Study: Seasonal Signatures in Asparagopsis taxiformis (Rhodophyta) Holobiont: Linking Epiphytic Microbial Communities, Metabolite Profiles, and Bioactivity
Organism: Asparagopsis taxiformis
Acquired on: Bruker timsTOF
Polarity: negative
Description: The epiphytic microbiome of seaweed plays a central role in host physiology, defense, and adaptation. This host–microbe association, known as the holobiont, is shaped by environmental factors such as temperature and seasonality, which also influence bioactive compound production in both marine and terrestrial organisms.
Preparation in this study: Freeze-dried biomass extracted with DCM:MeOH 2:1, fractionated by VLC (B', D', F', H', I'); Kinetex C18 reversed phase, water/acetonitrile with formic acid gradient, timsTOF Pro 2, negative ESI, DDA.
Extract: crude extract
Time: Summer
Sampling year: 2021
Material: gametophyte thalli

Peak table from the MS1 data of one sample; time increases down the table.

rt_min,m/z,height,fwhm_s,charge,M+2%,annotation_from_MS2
0.46,388.6392,2.2e4,5,-,-,
0.46,218.7889,2.2e4,7,-,-,
0.46,342.6916,2.1e4,5,-,-,
0.46,300.7395,2.1e4,5,-,-,
0.46,220.8784,1.9e4,5,-,-,
0.46,160.8427,1.9e4,7,-,-,
0.46,305.0234,1.8e4,5,-,-,
0.46,220.7867,1.7e4,7,-,-,
0.46,196.8862,1.7e4,9,-,-,
0.46,402.6481,1.7e4,5,-,-,
0.46,242.9245,1.7e4,7,-,-,
0.46,254.7929,1.6e4,5,-,-,
0.46,244.9228,1.6e4,7,-,-,
0.46,245.8080,1.6e4,7,-,-,
0.46,176.8366,1.5e4,5,-,-,
0.46,446.5976,1.5e4,5,-,-,
0.46,288.7291,1.5e4,5,-,-,
0.46,282.7353,1.5e4,5,-,-,
0.46,386.6417,1.4e4,5,-,-,
0.46,228.8978,1.4e4,9,-,-,
0.46,226.8996,1.3e4,9,-,-,
0.46,356.7011,1.3e4,5,-,-,
0.46,291.0077,1.2e4,7,-,-,
0.46,400.6501,1.2e4,5,-,-,
0.46,296.6866,1.2e4,17,-,-,
0.46,128.0354,1.2e4,9,-,-,
0.46,358.6987,1.2e4,7,-,-,
0.46,298.8052,1.1e4,7,-,-,
0.46,294.6889,1.1e4,7,-,-,
0.46,104.9540,1.1e4,11,-,-,
0.46,194.9888,1.0e4,13,-,-,
0.46,216.7914,1.0e4,7,-,-,
0.46,264.7363,1.0e4,9,-,-,
0.46,277.0060,9.9e3,11,-,-,
0.46,262.7387,9.8e3,7,-,-,
0.46,164.9625,9.7e3,13,-,-,
0.46,340.8958,9.7e3,5,-,-,
0.46,156.9909,9.6e3,7,-,-,
0.46,200.9726,9.0e3,5,-,-,
0.46,106.9808,8.6e3,11,-,-,
0.46,230.9071,8.2e3,9,-,-,
0.46,204.8649,7.8e3,7,-,-,
0.46,228.9089,7.7e3,9,-,-,
0.46,206.8627,7.7e3,7,-,-,
0.46,326.8805,7.7e3,9,-,-,
0.46,304.9772,7.4e3,11,-,-,
0.46,395.1149,6.4e3,11,-,-,
0.46,320.9919,6.3e3,9,-,-,
0.46,298.9413,6.0e3,13,-,-,
0.46,296.8073,6.0e3,9,-,-,
0.46,393.0422,5.8e3,11,-,-,
0.46,300.8025,5.7e3,9,-,-,
0.46,244.9685,5.7e3,11,-,-,
0.46,146.0459,5.5e3,11,-,-,
0.50,126.9049,1.5e6,7,-,-,
0.50,289.0697,2.7e5,9,1,33,
0.50,392.9753,1.9e5,7,1,23,
0.50,436.9251,1.7e5,7,1,50,
0.50,390.9775,1.4e5,7,1,-,
0.50,434.9270,8.8e4,7,1,-,
0.50,347.0282,6.4e4,7,1,66,
0.50,381.0051,5.3e4,7,-,-,
0.50,228.8135,5.1e4,7,-,-,
0.50,230.8113,4.9e4,7,-,-,
0.50,163.8965,4.7e4,7,-,-,
0.50,165.8945,4.3e4,7,-,-,
0.50,190.9753,3.8e4,5,-,-,
0.50,691.0251,3.4e4,7,-,-,
0.50,148.9043,3.4e4,11,-,-,
0.50,146.9063,3.2e4,11,-,-,
0.50,647.0755,2.9e4,7,-,-,
0.50,210.0078,2.6e4,9,-,-,
0.50,236.9229,2.3e4,7,-,-,
0.50,234.9246,2.3e4,7,-,-,
0.50,645.0778,2.2e4,7,-,-,
0.50,198.7989,1.9e4,7,-,-,
0.50,693.0233,1.8e4,7,-,-,
0.50,110.9757,1.7e4,7,-,-,
0.50,371.0722,1.7e4,7,-,-,
0.50,494.8813,1.7e4,7,-,-,
0.50,689.0266,1.7e4,7,-,-,
0.50,130.8898,1.4e4,9,-,-,
0.50,103.0037,1.4e4,9,-,-,
0.50,184.8661,1.4e4,9,-,-,
0.50,450.9316,1.3e4,7,-,-,
0.50,538.8324,1.2e4,7,-,-,
0.50,540.8299,1.2e4,7,-,-,
0.50,496.8793,1.2e4,7,-,-,
0.50,154.8493,1.1e4,7,-,-,
0.50,200.7967,1.1e4,7,-,-,
0.50,242.8333,1.1e4,9,-,-,
0.50,211.8835,1.1e4,5,-,-,
0.50,119.9470,1.0e4,7,-,-,
0.50,196.8008,9.6e3,7,-,-,
0.50,649.0750,9.3e3,7,-,-,
0.50,124.0074,9.3e3,9,-,-,
0.50,448.9346,9.0e3,7,-,-,
0.50,601.1285,9.0e3,7,-,-,
0.50,152.0388,8.6e3,9,-,-,
0.50,351.0202,8.5e3,7,-,-,
0.50,152.8513,8.4e3,7,-,-,
0.50,492.8844,8.4e3,7,-,-,
0.50,200.8807,8.2e3,9,-,-,
0.50,156.9287,8.0e3,9,-,-,
0.50,452.9271,7.5e3,7,-,-,
0.50,224.8782,7.3e3,7,-,-,
0.50,499.0896,7.1e3,9,-,-,
0.50,182.8706,7.0e3,11,-,-,
0.50,414.9452,6.8e3,11,-,-,
0.50,357.0568,6.4e3,7,-,-,
0.50,554.8347,6.0e3,9,-,-,
0.50,160.9628,5.6e3,7,-,-,
0.50,276.7484,5.6e3,7,-,-,
0.53,172.8430,2.5e6,7,1,49,
0.53,218.8311,1.6e6,7,1,79,
0.53,170.8449,1.3e6,7,-,-,
0.53,216.8329,5.7e5,7,-,-,
0.53,146.9490,5.1e5,7,1,32,
0.53,262.8212,3.3e5,7,-,-,
0.53,214.8350,2.8e5,7,-,-,
0.53,266.8175,1.5e5,7,-,-,
0.53,190.8986,1.5e5,7,1,96,
0.53,118.9541,1.3e5,7,-,-,
0.53,128.8931,5.5e4,7,-,-,
0.53,323.8370,5.3e4,7,-,-,
0.53,120.9512,4.3e4,7,-,-,
0.53,238.8844,4.1e4,9,-,-,
0.53,120.9115,3.9e4,7,-,-,
0.53,118.9136,3.9e4,7,-,-,
0.53,310.8077,3.7e4,7,-,-,
0.53,366.7275,3.5e4,7,-,-,
0.53,318.7412,3.1e4,7,-,-,
0.53,320.7391,3.0e4,7,-,-,
0.53,325.8350,2.8e4,5,-,-,
0.53,321.8393,2.7e4,5,-,-,
0.53,162.9037,1.9e4,5,-,-,
0.53,164.9016,1.8e4,7,-,-,
0.53,368.7256,1.8e4,7,-,-,
0.53,228.8329,1.7e4,5,-,-,
0.53,417.0867,1.7e4,11,1,-,
0.53,516.9213,1.6e4,7,-,-,
0.53,311.0397,1.5e4,11,1,50,
0.53,507.1930,1.5e4,9,-,-,
0.53,240.8732,1.5e4,7,-,-,
0.53,356.9868,1.2e4,9,-,-,
0.53,354.9896,1.2e4,9,-,-,
0.53,442.6781,1.1e4,5,-,-,
0.53,316.7436,1.0e4,9,-,-,
0.53,404.7803,9.8e3,5,-,-,
0.53,406.7795,8.8e3,7,-,-,
0.53,344.8260,8.8e3,7,-,-,
0.53,226.8349,8.8e3,5,-,-,
0.53,346.8247,8.6e3,7,-,-,
0.53,298.8364,8.6e3,5,-,-,
0.53,532.8489,8.3e3,9,-,-,
0.53,300.8343,8.2e3,7,-,-,
0.53,322.8149,7.7e3,25,-,-,
0.53,244.8306,7.4e3,9,-,-,
0.53,304.8048,7.4e3,7,-,-,
0.53,444.6763,7.2e3,7,-,-,
0.53,440.6794,6.8e3,7,-,-,
0.53,360.7539,6.5e3,5,-,-,
0.53,284.8209,6.2e3,5,-,-,
0.53,362.7518,6.1e3,5,-,-,
0.53,332.8060,6.1e3,9,-,-,
0.53,330.8083,5.8e3,9,-,-,
0.53,529.1625,5.7e3,5,-,-,
0.53,438.9891,5.7e3,11,-,-,
0.53,138.0230,5.6e3,9,-,-,
0.53,477.0963,5.6e3,9,-,-,
0.53,302.8329,5.5e3,9,-,-,
0.55,299.0986,6.6e4,16,1,-,C10H19O10-
0.55,335.0839,4.4e4,13,1,15,
0.55,321.0680,2.6e4,11,1,15,
0.55,343.0373,1.6e4,16,1,34,
0.55,222.9284,1.3e4,11,-,-,
0.55,403.0710,1.2e4,13,1,-,
0.55,208.9121,1.2e4,13,-,-,
0.55,206.9139,1.1e4,13,-,-,
0.55,220.9305,1.1e4,11,-,-,
0.55,192.9587,8.8e3,13,-,-,
0.55,534.9082,6.1e3,7,-,-,
0.59,201.0255,2.0e5,16,1,21,
0.59,187.0098,1.0e5,13,1,16,
0.59,143.0200,4.3e4,15,1,15,
0.59,172.9942,3.0e4,11,1,45,
0.59,129.0044,2.2e4,15,1,-,
0.59,112.9857,2.1e4,17,-,-,
0.59,159.0150,2.0e4,15,-,-,
0.59,329.0216,1.8e4,12,1,30,
0.59,420.7783,1.0e4,15,-,-,
0.59,418.7802,1.0e4,15,-,-,
0.59,315.0060,9.4e3,14,-,-,
0.59,344.9995,7.1e3,10,-,-,
0.59,359.0146,6.9e3,17,-,-,
0.59,254.9975,6.2e3,14,-,-,
0.59,158.9779,6.0e3,17,-,-,
0.62,217.0032,6.0e4,21,1,-,
0.62,202.9875,3.0e4,16,-,-,
0.62,157.0357,1.2e4,16,1,-,
0.62,188.9717,1.1e4,12,-,-,
0.62,144.9992,8.8e3,11,-,-,
0.62,380.7140,8.6e3,14,-,-,
0.65,200.8379,9.5e3,18,-,-,
0.65,346.7385,8.4e3,20,-,-,
0.65,348.7363,6.8e3,16,-,-,
0.65,160.9768,6.4e3,17,-,-,
0.75,172.9408,1.2e4,27,-,-,
0.79,168.9465,1.0e5,21,1,67,
0.82,214.8939,1.0e4,19,-,-,
0.82,212.8961,7.4e3,18,-,-,
0.84,309.8235,9.2e3,17,-,-,
1.98,254.7497,1.1e4,74,-,-,
2.01,250.7537,3.6e4,81,-,-,
2.01,296.7417,6.9e3,73,-,-,
2.03,252.7517,3.3e4,82,-,-,
2.05,294.7437,6.7e3,68,-,-,
2.11,248.7559,1.2e4,77,-,-,
3.01,176.9360,1.1e4,136,-,-,
4.55,282.7755,5.9e3,16,-,-,
4.86,179.0351,8.4e3,13,-,-,
4.86,326.7254,5.9e3,19,-,-,
4.88,328.7233,7.3e3,19,-,-,
4.92,160.8431,7.3e3,20,-,-,
4.92,304.9319,6.1e3,13,-,-,
4.96,156.0667,8.0e3,8,-,-,
5.00,518.6496,1.1e4,10,-,-,
5.00,520.6474,9.5e3,10,-,-,
5.00,516.6521,7.0e3,10,-,-,
5.04,430.8284,1.6e4,11,1,-,
5.15,302.7893,3.7e4,9,1,69,
5.15,230.8044,7.4e3,8,-,-,
5.18,300.7914,1.8e4,8,-,-,
5.18,368.7761,1.1e4,10,-,-,
5.18,370.7738,9.1e3,11,-,-,
5.18,460.6342,7.1e3,9,-,-,
5.21,126.9223,7.3e3,10,-,-,
5.21,140.9380,7.0e3,10,-,-,
5.21,124.9245,6.9e3,11,-,-,
5.21,138.9401,6.3e3,11,-,-,
5.23,414.7235,5.9e5,11,1,48,
5.23,412.7257,5.1e5,11,1,-,
5.23,410.7279,1.5e5,11,1,-,
5.23,250.7539,1.0e5,11,-,-,
5.23,252.7518,9.3e4,11,-,-,
5.23,346.7387,6.0e4,8,1,98,
5.23,418.7190,4.6e4,11,1,-,
5.23,158.9492,4.0e4,11,1,30,
5.23,248.7559,3.6e4,11,-,-,
5.23,254.7499,3.0e4,11,-,-,
5.23,344.7407,1.9e4,8,-,-,
5.23,350.7349,1.7e4,8,-,-,
5.23,254.8891,1.4e4,11,-,-,
5.23,204.8966,1.2e4,11,-,-,
5.23,252.8911,1.2e4,11,-,-,
5.23,202.8987,1.1e4,11,-,-,
5.23,276.7517,7.7e3,8,-,-,
5.23,127.0038,7.5e3,11,-,-,
5.23,274.7537,7.4e3,8,-,-,
5.23,146.9491,7.0e3,11,-,-,
5.23,274.7943,5.7e3,11,-,-,
5.32,502.5785,5.1e4,10,1,99,
5.32,506.5746,2.6e4,10,-,-,
5.32,500.5806,2.4e4,10,-,-,
5.32,404.6948,1.1e4,8,-,-,
5.32,402.6971,7.1e3,8,-,-,
5.32,406.6921,6.4e3,8,-,-,
5.34,394.7248,8.4e4,6,1,51,
5.34,392.7269,4.7e4,6,-,-,
5.34,239.0779,1.0e4,34,1,-,
5.42,448.6445,3.2e5,9,1,82,
5.42,446.6467,1.9e5,9,1,-,
5.42,452.6402,9.1e4,9,1,14,
5.42,418.2001,5.6e4,9,1,3,
5.42,444.6488,4.5e4,9,1,-,
5.42,368.7182,2.2e4,9,-,-,
5.42,366.7204,1.9e4,10,-,-,
5.42,370.7159,1.1e4,9,-,-,
5.42,364.7230,6.0e3,9,-,-,
5.55,293.1763,8.4e4,8,1,-,C17H25O4-
5.55,236.1057,3.1e4,8,1,-,
5.55,221.1547,1.6e4,8,-,-,
5.55,315.1585,6.0e3,8,-,-,
5.58,126.9050,1.4e5,47,-,-,
5.58,412.6680,8.6e3,9,-,-,
5.58,410.6696,7.0e3,9,-,-,
5.61,642.5082,6.4e4,8,1,73,
5.61,640.5100,4.8e4,8,1,-,
5.61,638.5120,1.9e4,9,-,-,
5.61,646.5043,1.8e4,8,-,-,
5.61,644.5458,5.7e3,8,-,-,
5.63,442.6783,5.7e3,10,-,-,
5.66,688.4960,6.7e4,9,1,92,
5.66,686.4981,3.2e4,9,1,-,
5.66,692.4919,3.0e4,9,1,20,
5.66,684.5000,7.1e3,9,-,-,
5.68,488.5982,2.0e4,14,-,-,
5.68,393.1668,6.1e3,7,-,-,
5.71,492.5940,2.1e5,15,1,97,
5.71,490.5961,1.0e5,15,1,-,
5.71,496.5900,9.4e4,15,1,20,
5.71,240.8331,6.6e4,8,1,49,
5.71,238.8351,3.3e4,8,-,-,
5.73,736.4823,9.6e3,7,-,-,
5.73,734.4836,6.9e3,6,-,-,
5.73,738.4805,6.3e3,7,-,-,
5.78,654.5079,1.9e4,7,1,73,
5.78,652.5097,1.4e4,7,-,-,
5.78,650.5117,6.2e3,6,-,-,
5.81,540.5799,7.8e4,6,1,65,
5.81,536.5840,1.2e4,6,-,-,
5.81,544.5761,1.2e4,6,-,-,
5.81,313.1193,6.9e3,9,-,-,
5.83,538.5820,5.3e4,6,1,-,
5.85,188.9395,1.4e4,51,-,-,
5.91,122.9676,5.7e3,47,-,-,
5.94,116.9286,9.0e3,47,-,-,
5.94,334.8967,6.1e3,47,-,-,
5.96,206.9502,5.9e3,47,-,-,
5.96,294.9041,5.8e3,47,-,-,
5.99,228.9320,8.7e3,49,-,-,
6.08,482.6052,4.2e4,7,-,-,
6.08,484.6028,3.8e4,7,-,-,
6.08,480.6070,2.2e4,7,-,-,
6.08,322.7707,2.1e4,9,-,-,
6.08,486.6004,1.8e4,7,-,-,
6.08,324.7682,1.7e4,9,-,-,
6.08,326.7660,6.9e3,7,-,-,
6.08,320.7726,6.5e3,7,-,-,
6.08,612.4947,5.6e3,7,-,-,
6.11,526.5548,1.5e6,9,1,108,
6.11,530.5505,9.9e5,9,1,29,
6.11,524.5569,6.8e5,9,1,-,
6.11,368.7178,6.6e5,7,1,47,
6.11,366.7200,5.7e5,7,1,-,
6.11,364.7222,1.7e5,7,1,-,
6.11,522.5588,1.2e5,9,1,-,
6.11,372.7132,4.6e4,7,-,-,
6.11,534.5458,3.4e4,9,-,-,
6.11,286.7941,2.2e4,7,-,-,
6.11,288.7918,1.4e4,7,-,-,
6.11,284.7962,1.0e4,7,-,-,
6.17,274.7940,3.1e5,7,1,72,
6.17,412.6676,2.0e5,9,1,65,
6.17,272.7961,1.4e5,7,-,-,
6.17,410.6696,1.4e5,9,1,-,
6.17,278.7891,4.4e4,7,-,-,
6.17,408.6715,3.3e4,9,-,-,
6.17,416.6635,3.1e4,9,-,-,
6.17,206.8040,2.4e4,7,-,-,
6.17,1122.0441,1.7e4,9,-,-,
6.17,1124.0425,1.7e4,9,-,-,
6.17,208.8018,1.6e4,7,-,-,
6.17,1126.0406,1.4e4,9,-,-,
6.17,676.4084,1.3e4,16,-,-,
6.17,674.4107,1.3e4,16,-,-,
6.17,1120.0471,1.2e4,9,-,-,
6.17,204.8061,1.1e4,5,-,-,
6.17,332.7416,8.8e3,16,-,-,
6.17,330.7433,8.7e3,14,-,-,
6.17,1128.0392,8.1e3,9,-,-,
6.17,678.4065,8.1e3,16,-,-,
6.17,672.4125,7.9e3,16,-,-,
6.17,1118.0496,5.9e3,5,-,-,
6.19,572.5027,1.4e7,9,1,74,
6.19,570.5047,1.1e7,9,1,-,
6.19,568.5066,4.3e6,9,1,-,
6.19,576.4985,3.7e6,9,1,15,
6.19,250.7536,8.7e5,9,1,91,
6.19,566.5085,6.6e5,9,1,-,
6.19,575.5038,4.8e5,9,-,-,
6.19,240.8330,3.2e5,11,1,48,
6.19,248.7558,2.9e5,9,1,-,
6.19,254.7497,2.4e5,11,-,-,
6.19,574.5303,1.3e5,7,-,-,
6.19,572.7128,6.2e4,9,2,-,
6.19,572.8470,4.4e4,9,3,-,
6.19,572.7545,4.2e4,9,-,-,
6.19,570.8467,3.1e4,9,3,-,
6.19,570.7560,3.0e4,9,-,-,
6.19,574.7102,2.9e4,9,2,-,
6.19,320.7637,2.7e4,7,-,-,
6.19,320.8491,2.7e4,5,-,-,
6.19,572.9016,2.5e4,9,-,-,
6.19,573.0273,2.3e4,10,3,-,
6.19,574.7549,2.2e4,10,3,-,
6.19,571.2190,1.9e4,7,-,-,
6.19,318.8514,1.9e4,5,-,-,
6.19,573.0588,1.8e4,12,3,-,
6.19,573.0859,1.7e4,9,3,-,
6.19,573.1150,1.7e4,7,1,-,
6.19,348.7366,1.6e4,9,-,-,
6.19,573.1462,1.6e4,12,-,-,
6.19,571.0297,1.5e4,9,3,-,
6.19,575.0281,1.5e4,7,-,-,
6.19,571.0073,1.4e4,7,3,-,
6.19,575.0590,1.4e4,10,3,-,
6.19,570.9766,1.3e4,9,3,-,
6.19,573.2989,1.2e4,9,-,-,
6.19,573.7814,1.1e4,11,-,-,
